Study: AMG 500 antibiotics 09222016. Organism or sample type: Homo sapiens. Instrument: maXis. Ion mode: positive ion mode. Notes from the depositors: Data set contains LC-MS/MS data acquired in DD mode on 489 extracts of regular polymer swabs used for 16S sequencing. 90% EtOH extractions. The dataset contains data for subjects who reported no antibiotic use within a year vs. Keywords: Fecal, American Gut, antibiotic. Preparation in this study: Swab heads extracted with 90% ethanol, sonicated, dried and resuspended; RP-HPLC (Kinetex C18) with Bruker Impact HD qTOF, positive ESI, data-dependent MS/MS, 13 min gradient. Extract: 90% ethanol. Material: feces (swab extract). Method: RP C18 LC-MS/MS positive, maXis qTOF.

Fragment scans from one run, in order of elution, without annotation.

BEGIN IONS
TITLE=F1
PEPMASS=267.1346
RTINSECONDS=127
86.0950 100
87.1001 26
209.1167 18
219.1360 16
225.0395 16
156.0751 16
137.0495 14
255.9201 13
256.0408 13
131.9699 12
154.9549 12
213.9749 12
247.1734 12
221.0063 12
260.8459 10
152.0383 10
91.0500 9
81.0690 9
199.9428 7
242.9890 7
END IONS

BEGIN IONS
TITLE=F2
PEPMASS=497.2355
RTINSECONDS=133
497.2357 100
495.2399 14
437.2378 3
311.0665 2
166.0507 2
145.0717 2
494.1302 1
215.1361 1
426.3892 1
438.2440 1
309.0407 1
238.0403 1
243.0651 1
293.0573 1
311.0060 1
374.2307 1
284.0924 1
284.1784 1
342.1747 1
256.1299 1
213.9276 1
329.0785 1
END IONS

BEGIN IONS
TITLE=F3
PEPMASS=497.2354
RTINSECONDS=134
497.2364 100
495.2401 17
437.2361 3
148.0398 1
378.1765 1
182.0592 1
481.2011 1
294.0587 1
253.0867 1
478.1902 1
477.1706 1
136.0694 1
173.0739 1
224.0308 1
267.1169 1
261.0625 1
256.0884 1
415.1832 1
425.1831 1
201.1242 1
377.8776 1
180.0433 1
END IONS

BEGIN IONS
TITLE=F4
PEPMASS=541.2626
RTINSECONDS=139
541.2631 100
539.2679 15
481.2675 1
279.1387 1
521.1930 1
301.1174 1
498.4871 1
482.2657 1
261.1001 1
387.0819 1
210.0474 1
237.0896 1
498.7968 1
END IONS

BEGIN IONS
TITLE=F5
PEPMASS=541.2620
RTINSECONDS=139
541.2612 100
539.2680 16
481.2655 3
482.2565 1
215.1398 1
517.0198 1
217.1000 1
403.0966 1
384.6705 1
244.1347 1
480.1222 1
END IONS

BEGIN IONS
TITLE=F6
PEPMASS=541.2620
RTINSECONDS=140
541.2618 100
539.2664 17
481.2570 4
482.2608 1
265.1164 1
201.1194 1
210.9908 1
475.1199 1
271.1170 1
205.1227 1
111.0247 1
163.0331 1
91.0511 1
314.1834 1
325.1543 1
523.2073 1
216.9634 1
293.0915 1
422.2528 1
122.0590 1
180.1172 1
507.4934 1
END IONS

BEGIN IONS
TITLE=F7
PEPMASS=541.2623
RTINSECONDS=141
541.2630 100
539.2685 22
481.2665 5
295.9937 1
437.2467 1
373.1961 1
83.0284 1
213.1204 1
169.1387 1
228.1295 1
257.1448 1
217.0830 1
126.0901 1
255.1087 1
299.1068 1
482.2647 1
449.1531 1
124.0820 1
523.2853 1
214.1639 1
267.1139 1
536.0076 1
END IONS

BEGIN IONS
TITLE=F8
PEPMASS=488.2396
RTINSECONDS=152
317.1132 100
299.1026 50
318.1165 17
281.0925 13
300.1069 7
488.2418 6
225.1039 6
211.0863 5
253.0975 3
271.1101 3
183.0897 2
182.0848 2
237.1019 2
83.0838 2
209.1078 2
239.0818 2
319.1195 2
197.1072 2
126.0906 2
210.0830 2
486.2203 1
282.0949 1
END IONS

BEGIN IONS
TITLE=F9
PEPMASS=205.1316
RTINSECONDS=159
205.1295 100
188.0718 53
178.1186 21
111.0391 19
193.0289 18
107.0816 16
176.0605 14
151.0415 12
98.9772 12
110.0598 12
93.0670 10
158.0812 10
177.0748 9
196.1266 7
142.0956 6
189.1571 5
END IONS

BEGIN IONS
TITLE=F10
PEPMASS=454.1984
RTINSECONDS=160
454.1962 100
311.1044 78
329.1141 56
312.1133 55
330.1204 49
418.1040 48
436.1129 47
197.1074 22
133.0885 18
437.0605 17
195.0930 15
255.1142 15
400.0973 14
210.1130 14
196.0998 13
197.0732 11
283.1138 11
437.1282 10
401.0469 10
225.1028 10
227.1766 9
183.0954 9
END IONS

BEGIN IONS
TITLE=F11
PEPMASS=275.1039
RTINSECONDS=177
275.1001 100
257.0902 42
122.0593 20
229.0949 18
201.1020 14
256.1357 8
258.0887 7
213.1000 7
94.0619 7
186.0826 6
201.0664 6
256.0778 6
157.0529 6
126.1055 5
227.0796 5
228.1491 5
135.1059 5
214.0587 5
255.0750 5
165.0406 5
77.0352 5
225.1219 5
END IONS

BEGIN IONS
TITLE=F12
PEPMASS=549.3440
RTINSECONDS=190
549.3445 100
300.1827 97
299.1757 87
225.1395 20
425.2690 15
547.3383 14
301.1902 13
239.1527 9
211.1226 8
547.3853 7
285.1608 7
212.1281 6
198.1151 6
271.1447 6
89.0571 6
226.1446 5
164.0701 5
223.1297 5
224.1316 4
424.2588 4
133.0840 4
241.1688 4
END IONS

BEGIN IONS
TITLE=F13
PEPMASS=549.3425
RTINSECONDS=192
299.1764 100
300.1830 94
549.3480 83
547.3675 22
301.1866 21
547.3273 19
225.1375 16
239.1566 15
425.2794 11
271.1469 11
531.3085 9
531.3663 9
269.1399 9
425.2583 8
229.1681 7
286.1681 7
147.1176 7
219.1038 7
446.1273 6
384.2443 6
415.2263 6
87.0453 6
END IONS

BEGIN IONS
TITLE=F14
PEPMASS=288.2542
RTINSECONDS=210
288.2556 100
227.2013 12
119.0862 12
153.0555 12
175.0708 11
161.1311 10
113.0961 10
88.0734 9
139.1111 9
157.0957 9
167.1427 9
97.0597 8
242.0804 8
147.1080 7
191.1817 6
242.2523 6
207.1369 5
END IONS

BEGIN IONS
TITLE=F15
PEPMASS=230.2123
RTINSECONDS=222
230.2135 100
202.2174 34
212.1981 20
213.2089 3
203.2272 3
107.0873 2
184.2087 2
104.1052 1
86.0592 1
211.1537 1
202.0909 1
END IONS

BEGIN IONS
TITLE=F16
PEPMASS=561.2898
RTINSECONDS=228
201.1643 100
145.1006 24
202.1684 16
159.1177 13
261.1862 13
107.0867 10
133.0987 9
119.0866 9
117.0686 7
559.3889 6
143.0861 6
131.0835 6
79.0531 6
95.0851 6
132.0921 5
105.0697 5
146.1078 4
173.1338 4
171.1183 4
441.2500 4
91.0521 4
93.0694 3
END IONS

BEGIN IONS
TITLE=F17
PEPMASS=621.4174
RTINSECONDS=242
621.4183 100
443.2280 3
503.2597 2
118.0869 2
383.2243 2
119.0852 2
133.0866 2
147.1161 2
301.2134 2
185.1361 2
120.0907 1
273.0863 1
159.0785 1
444.2612 1
133.0658 1
147.0778 1
295.2372 1
201.1603 1
443.2573 1
261.1292 1
304.2547 1
175.1150 1
END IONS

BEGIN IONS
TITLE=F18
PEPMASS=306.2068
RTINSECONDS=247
244.1707 100
306.2085 62
229.1486 49
245.1716 17
304.1965 12
201.1176 11
230.1547 8
135.1138 7
224.1729 6
192.0750 5
166.0483 5
141.0474 5
145.0898 5
211.1223 5
243.9325 5
273.1437 5
132.0737 5
186.0884 5
286.2631 5
104.0508 4
229.0064 4
180.1067 4
END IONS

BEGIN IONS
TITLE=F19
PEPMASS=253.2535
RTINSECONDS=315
141.1275 100
253.2544 82
123.1162 29
81.0693 22
169.1588 16
235.2420 15
109.1011 12
95.0849 8
137.1327 8
97.1001 7
111.1173 7
83.0831 3
179.1805 3
139.1475 3
151.1516 3
236.2494 3
142.1337 3
157.1595 2
99.0797 2
141.0739 2
169.0159 2
171.1696 2
END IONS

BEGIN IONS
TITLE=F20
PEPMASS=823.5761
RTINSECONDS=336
823.5759 100
821.4682 2
820.6215 2
283.2627 1
819.6210 1
133.0871 1
89.0592 1
641.4027 1
177.1117 1
803.5985 1
581.3794 1
END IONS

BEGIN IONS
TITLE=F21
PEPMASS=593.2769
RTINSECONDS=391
311.2949 100
593.2770 52
312.2994 19
533.2574 16
534.2576 7
461.2329 6
445.2030 6
460.2252 5
447.2162 5
133.0875 5
505.2241 4
431.1853 4
89.0591 4
313.3027 4
432.1942 4
446.2113 3
433.2413 3
430.1774 2
591.3884 2
177.1116 2
417.2026 2
459.2176 2
END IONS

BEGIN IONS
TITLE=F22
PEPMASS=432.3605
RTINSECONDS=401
414.3506 100
151.0750 84
415.3539 23
191.1074 19
150.0692 11
152.0802 9
123.0817 8
177.0905 6
283.2629 5
122.0717 4
413.3378 4
111.1163 4
135.0799 3
176.0842 3
189.0907 3
95.0850 3
416.3590 3
107.0486 3
97.1010 2
121.0647 2
124.0839 2
145.1012 2
END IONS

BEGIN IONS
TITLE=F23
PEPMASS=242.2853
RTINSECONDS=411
242.2867 100
85.0993 19
95.0868 8
200.2019 8
165.9778 7
86.1040 4
END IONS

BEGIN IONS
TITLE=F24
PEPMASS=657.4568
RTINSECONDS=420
657.4532 100
311.2976 5
312.2978 3
415.3553 3
87.0462 2
413.3422 2
310.1978 1
89.0604 1
130.0829 1
544.3358 1
111.1218 1
248.2482 1
283.2568 1
313.3190 1
655.0405 1
145.1047 1
396.1411 1
189.1565 1
639.5129 1
574.3241 1
226.0668 1
186.1308 1
END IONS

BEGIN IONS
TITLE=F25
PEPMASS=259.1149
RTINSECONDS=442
231.1104 100
END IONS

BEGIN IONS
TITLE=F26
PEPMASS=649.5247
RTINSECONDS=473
367.3572 100
89.0611 14
368.3589 11
178.1205 8
647.4545 6
221.1319 6
98.9859 6
95.0848 5
369.3634 5
177.1198 4
283.2611 4
350.9476 4
230.1445 4
365.2628 4
123.1154 4
327.1975 4
111.9322 3
119.0819 3
212.1735 3
309.2756 3
174.0719 3
284.2638 3
END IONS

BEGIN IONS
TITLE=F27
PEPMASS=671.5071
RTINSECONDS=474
671.5087 100
669.4839 9
299.2558 9
117.0899 8
355.2650 7
283.2650 5
151.1451 5
119.0852 4
159.1189 4
111.1149 4
261.1756 4
95.0836 4
101.0626 4
275.2749 4
81.0777 4
414.3003 4
123.1204 4
159.0819 4
669.5395 3
164.1125 3
239.1681 3
282.2619 3
END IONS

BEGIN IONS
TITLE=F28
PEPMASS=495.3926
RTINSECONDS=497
98.9838 100
208.2063 18
236.2363 12
116.9946 9
495.3977 9
267.1743 5
492.4787 5
453.3376 5
264.2702 5
237.2449 3
122.1004 2
131.0861 2
226.2157 2
454.3264 2
265.2737 2
212.1989 2
314.1134 2
82.0669 2
453.3740 1
435.3611 1
80.9743 1
257.1920 1
END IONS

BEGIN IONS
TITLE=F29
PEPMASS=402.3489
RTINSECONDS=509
402.3474 100
137.0602 38
177.0905 24
138.0679 11
136.0518 10
150.0649 6
163.0739 4
151.0751 3
139.0745 3
109.0614 3
191.1034 3
400.3675 3
159.0784 2
400.4159 2
149.0954 2
232.1703 2
97.1018 2
107.0463 2
166.0997 2
173.0951 2
193.1084 2
95.0478 2
END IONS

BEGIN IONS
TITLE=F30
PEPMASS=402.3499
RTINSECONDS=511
402.3493 100
177.0915 24
137.0596 18
138.0668 8
136.0521 6
121.0659 4
150.0680 4
178.0985 3
191.1090 2
83.0850 2
149.0614 2
400.3686 2
163.0797 2
149.0959 1
135.0788 1
262.2059 1
108.0561 1
192.1150 1
91.0540 1
109.0606 1
117.0741 1
175.1171 1
END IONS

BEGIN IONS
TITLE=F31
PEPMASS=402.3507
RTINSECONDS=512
402.3500 100
137.0600 34
177.0910 21
138.0666 12
136.0514 11
163.0750 5
150.0690 5
191.1079 3
178.0922 2
149.0581 2
205.1244 2
108.0571 2
121.0641 2
109.0638 2
123.0438 2
107.0496 2
83.0856 2
400.3759 1
133.1011 1
139.0724 1
165.0951 1
95.0485 1
END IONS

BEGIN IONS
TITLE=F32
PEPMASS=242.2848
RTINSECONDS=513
242.2866 100
223.2051 14
187.1512 13
128.1065 12
225.1608 10
END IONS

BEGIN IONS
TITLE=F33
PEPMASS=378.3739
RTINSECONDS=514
378.3735 100
127.0965 7
157.1094 7
197.1405 6
123.0755 6
171.1181 6
129.0639 5
165.0720 5
199.1417 5
146.1022 4
123.1200 4
95.0893 4
138.0906 4
194.1994 4
81.0684 4
159.1159 4
125.1312 4
208.1226 4
254.1804 4
186.1201 4
293.2253 4
145.1015 3
END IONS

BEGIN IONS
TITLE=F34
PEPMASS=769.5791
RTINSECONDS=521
769.5812 100
311.2937 22
264.2711 8
312.2973 6
283.2682 4
199.1695 3
227.1999 3
754.6130 2
236.2368 2
284.2677 2
164.0721 2
574.5553 2
117.0903 2
252.2679 2
200.1756 2
592.5573 2
575.5516 1
765.6300 1
755.6285 1
87.0461 1
237.2397 1
256.2353 1
END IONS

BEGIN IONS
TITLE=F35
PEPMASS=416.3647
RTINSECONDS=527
416.3649 100
151.0753 63
191.1066 13
150.0679 9
152.0800 8
177.0917 6
123.0806 5
205.1224 4
122.0727 2
135.0806 2
164.0829 2
192.1102 2
149.0977 1
107.0489 1
95.0854 1
137.0575 1
163.0761 1
161.0582 1
165.0901 1
206.1279 1
178.0938 1
414.3767 1
END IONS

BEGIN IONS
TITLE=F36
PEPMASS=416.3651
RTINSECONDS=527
416.3656 100
151.0757 62
191.1072 14
150.0679 10
152.0813 7
123.0801 5
177.0918 5
205.1224 4
122.0732 2
192.1108 2
135.0804 1
164.0830 1
107.0491 1
165.0914 1
219.1369 1
138.0669 1
163.0746 1
178.0943 1
149.0957 1
95.0852 1
206.1284 1
414.3816 1
END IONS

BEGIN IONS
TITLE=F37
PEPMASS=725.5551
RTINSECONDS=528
725.5523 100
165.0916 3
311.2927 3
256.2352 2
705.5440 2
87.0426 2
99.0746 2
83.0839 1
312.2941 1
723.4749 1
177.1117 1
175.1312 1
723.5580 1
189.0925 1
722.5341 1
708.5488 1
175.1091 1
194.0890 1
201.1643 1
339.3138 1
191.1283 1
308.2844 1
END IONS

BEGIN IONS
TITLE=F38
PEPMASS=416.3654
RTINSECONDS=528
416.3657 100
151.0755 70
191.1067 12
150.0683 9
152.0800 6
177.0907 6
123.0812 5
205.1236 4
122.0728 2
95.0858 2
135.0804 2
192.1099 2
176.0847 1
165.0927 1
163.1116 1
149.0950 1
107.0499 1
173.0974 1
178.0949 1
164.0840 1
153.0842 1
END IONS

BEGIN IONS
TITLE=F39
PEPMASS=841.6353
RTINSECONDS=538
841.6378 100
682.6313 7
283.2630 5
837.6837 5
255.2325 4
256.2351 3
664.6245 3
838.6934 3
683.6390 2
284.2688 2
282.2810 2
117.0903 1
115.0758 1
311.2964 1
264.2697 1
839.6544 1
257.2361 1
END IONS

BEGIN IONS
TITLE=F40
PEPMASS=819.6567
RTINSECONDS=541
283.2632 100
255.2323 82
311.2959 19
227.2019 18
284.2669 17
256.2368 14
656.6212 7
312.3003 5
228.2007 4
285.2667 2
282.2794 2
638.6099 2
657.6227 2
300.2852 2
816.7194 1
257.2422 1
109.1029 1
END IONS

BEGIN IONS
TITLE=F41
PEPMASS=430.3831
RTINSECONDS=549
165.0907 100
430.3815 84
163.1111 17
205.1237 13
164.0792 11
177.0948 7
137.0966 5
166.0897 5
289.2224 5
149.1006 5
201.1299 4
128.0608 4
191.1043 4
175.1136 4
206.1275 4
107.0862 4
135.1182 4
81.0699 3
147.1169 3
159.0800 3
345.2792 3
135.0734 3
END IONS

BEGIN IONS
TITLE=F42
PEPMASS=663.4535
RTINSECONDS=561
607.3854 100
495.2646 97
439.2009 96
663.4464 89
327.0786 64
383.1391 42
608.3946 32
440.2050 32
551.3250 27
496.2679 26
251.0449 17
552.3364 14
307.1050 13
384.1393 13
328.0788 6
233.0389 6
147.1179 6
553.3456 5
609.3856 5
441.1958 5
165.1623 4
439.1186 4
END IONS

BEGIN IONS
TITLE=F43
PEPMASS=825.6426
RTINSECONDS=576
825.6427 100
283.2663 2
284.2736 2
311.2933 1
628.5958 1
637.1188 1
83.0846 1
821.6776 1
822.6786 1
823.6220 1
823.6661 1
756.9136 1
809.6972 1
822.7197 1
628.6802 1
262.2548 1
569.3901 1
810.3622 1
666.6630 1
791.2671 1
810.6708 1
813.6497 1
END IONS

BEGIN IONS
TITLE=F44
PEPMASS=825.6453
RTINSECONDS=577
825.6428 100
283.2575 2
284.2715 2
822.6666 2
255.2274 1
666.6506 1
823.6105 1
138.1407 1
793.8076 1
821.6872 1
316.2969 1
309.2692 1
808.0096 1
570.3978 1
808.7890 1
823.1464 1
311.2844 1
821.6323 1
281.2484 1
818.0986 1
455.3464 1
569.3766 1
END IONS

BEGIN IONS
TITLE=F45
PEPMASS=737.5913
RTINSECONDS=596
737.5914 100
283.2653 2
309.2836 1
735.4376 1
284.2627 1
734.6707 1
256.2411 1
199.1523 1
END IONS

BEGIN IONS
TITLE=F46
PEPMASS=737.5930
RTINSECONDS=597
737.5912 100
283.2654 3
309.2767 2
735.4788 1
481.3486 1
284.2633 1
END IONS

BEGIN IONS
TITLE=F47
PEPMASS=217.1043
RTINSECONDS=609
217.1069 100
199.0704 11
200.0563 8
158.0799 7
199.1353 5
END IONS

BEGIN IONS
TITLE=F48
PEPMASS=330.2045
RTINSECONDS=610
124.0885 100
207.1259 63
165.1123 61
148.0887 54
125.0909 18
83.0595 16
306.1668 12
249.1140 11
269.2162 10
149.0899 10
166.1110 10
288.9076 9
283.9078 8
260.8545 8
272.1440 8
309.8985 8
173.0734 7
203.9400 6
112.0731 6
328.1865 6
330.2019 5
232.1350 4
END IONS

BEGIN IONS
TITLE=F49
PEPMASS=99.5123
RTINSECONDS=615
97.0097 100
74.9374 14
98.0073 13
88.0053 10
89.0218 9
87.0059 8
96.0085 7
89.0013 5
97.0750 3
END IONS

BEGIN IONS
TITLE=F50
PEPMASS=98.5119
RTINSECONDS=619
87.0046 100
96.0092 93
97.0097 60
95.0106 15
86.0063 10
90.9462 6
74.9515 4
88.0204 4
79.9399 3
96.0690 2
END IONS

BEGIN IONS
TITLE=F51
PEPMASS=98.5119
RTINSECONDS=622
87.0039 100
96.0105 82
90.9463 17
87.0786 16
95.0126 15
94.0276 5
END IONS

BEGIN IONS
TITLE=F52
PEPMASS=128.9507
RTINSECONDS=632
128.9481 100
114.9713 72
86.9605 10
88.9663 9
END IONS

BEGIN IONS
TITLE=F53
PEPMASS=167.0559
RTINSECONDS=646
84.9588 100
125.9857 18
120.9800 18
162.0121 17
144.0010 13
121.9769 12
87.0440 10
93.0664 7
141.9589 6
END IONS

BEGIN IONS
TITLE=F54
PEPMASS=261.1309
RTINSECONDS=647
261.1285 100
194.9859 14
259.1129 11
206.9228 8
193.9852 8
222.9173 8
253.8782 7
257.9802 7
226.8834 7
233.9333 7
217.9531 7
204.9473 5
108.9521 4
255.9166 4
END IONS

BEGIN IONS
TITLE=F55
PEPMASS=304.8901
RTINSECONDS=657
226.8929 100
280.8638 65
281.9182 53
208.8839 52
298.8816 46
254.8841 45
162.8749 35
190.8710 34
215.9032 32
180.8882 26
191.8826 26
182.9028 24
263.9070 24
253.8828 21
213.8840 21
228.8981 18
303.1400 18
113.8705 17
197.8918 16
163.0295 15
127.8634 15
263.8563 15
END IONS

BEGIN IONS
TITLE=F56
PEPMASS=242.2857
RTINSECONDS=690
242.2864 100
226.1815 11
236.8793 10
END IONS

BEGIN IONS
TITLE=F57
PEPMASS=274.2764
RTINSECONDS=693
274.2763 100
90.0530 16
95.0870 12
195.8686 12
255.0085 12
229.0566 10
256.2619 9
88.0754 9
219.0577 8
211.0528 6
END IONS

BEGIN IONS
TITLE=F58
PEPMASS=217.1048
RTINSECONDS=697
217.1068 100
147.0824 15
141.9590 9
198.1820 8
END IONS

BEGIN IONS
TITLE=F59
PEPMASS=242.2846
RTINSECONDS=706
242.2863 100
125.1388 15
205.8987 8
END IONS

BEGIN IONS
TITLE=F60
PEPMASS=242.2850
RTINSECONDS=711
242.2822 100
138.0980 12
171.1371 11
83.0830 7
END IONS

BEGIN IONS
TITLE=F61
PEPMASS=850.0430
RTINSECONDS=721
808.0010 100
684.6525 94
685.6573 33
666.6336 28
282.2849 25
311.3005 21
809.0068 17
667.6424 15
300.2928 14
264.2706 13
850.0551 12
648.6240 11
117.0883 11
655.9789 9
301.2890 8
270.2798 8
175.1302 8
121.1065 7
243.9492 7
283.2776 7
176.1328 7
512.3676 7
END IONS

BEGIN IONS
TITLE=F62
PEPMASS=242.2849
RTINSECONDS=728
242.2843 100
184.1227 10
END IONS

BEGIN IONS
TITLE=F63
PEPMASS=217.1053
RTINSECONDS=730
217.1036 100
181.1225 14
199.1321 11
END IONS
